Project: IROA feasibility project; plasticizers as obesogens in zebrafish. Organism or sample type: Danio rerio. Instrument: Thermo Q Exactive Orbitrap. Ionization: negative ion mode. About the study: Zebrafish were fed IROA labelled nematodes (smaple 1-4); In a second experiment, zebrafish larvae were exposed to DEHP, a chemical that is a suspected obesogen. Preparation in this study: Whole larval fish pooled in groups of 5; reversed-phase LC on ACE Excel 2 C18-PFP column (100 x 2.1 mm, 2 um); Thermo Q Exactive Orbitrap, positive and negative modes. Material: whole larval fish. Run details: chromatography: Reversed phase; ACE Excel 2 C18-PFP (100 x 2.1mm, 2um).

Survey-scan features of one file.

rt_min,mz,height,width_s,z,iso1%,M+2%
6.63,287.088,2.0e5,2,1,13,-
6.70,88.003,7.1e5,92,-,-,-
6.70,84.008,3.4e5,91,-,-,-
6.75,143.071,1.9e5,2,1,8,-
6.81,157.051,1.7e5,2,1,8,-
6.93,234.062,4.0e5,2,-,-,-
6.95,236.079,1.3e6,2,-,-,-
6.95,238.095,3.3e5,2,1,10,-
6.95,237.086,1.7e5,2,-,-,-
6.98,141.030,1.8e5,90,-,-,-
7.01,294.084,1.1e6,2,1,13,1
7.01,234.063,2.8e5,2,-,-,-
7.04,145.051,1.1e6,2,1,7,-
7.16,83.025,5.0e5,76,1,5,-
7.16,113.035,1.6e5,98,-,-,-
7.17,259.129,2.3e5,2,1,11,-
7.19,242.943,2.1e5,65,-,-,-
7.31,673.270,2.1e5,2,1,34,9
7.35,259.129,3.9e5,2,1,13,2
7.35,134.865,3.6e5,5,-,-,-
7.35,132.868,3.5e5,5,-,-,-
7.39,408.076,1.7e5,2,1,15,-
7.40,294.084,3.0e7,2,1,13,1
7.40,589.172,3.2e6,2,1,32,9
7.40,384.078,1.6e6,2,1,23,-
7.40,611.160,5.3e5,2,1,29,7
7.40,296.100,2.7e5,2,1,15,-
7.40,235.071,1.9e5,2,1,5,-
7.40,362.072,1.6e6,2,1,15,3
7.40,424.041,3.7e5,2,1,18,-
7.40,330.061,2.6e5,2,1,13,33
7.40,406.061,1.8e5,2,1,22,-
7.45,96.969,2.6e5,272,-,-,-
7.54,157.051,2.4e5,2,1,7,-
7.58,292.068,5.7e5,2,-,-,-
7.58,234.062,2.1e5,2,1,7,-
7.60,174.956,2.0e6,80,-,-,-
7.60,242.943,2.1e5,13,1,6,-
7.65,274.089,8.8e5,3,1,22,2
7.65,106.041,3.0e5,93,-,-,-
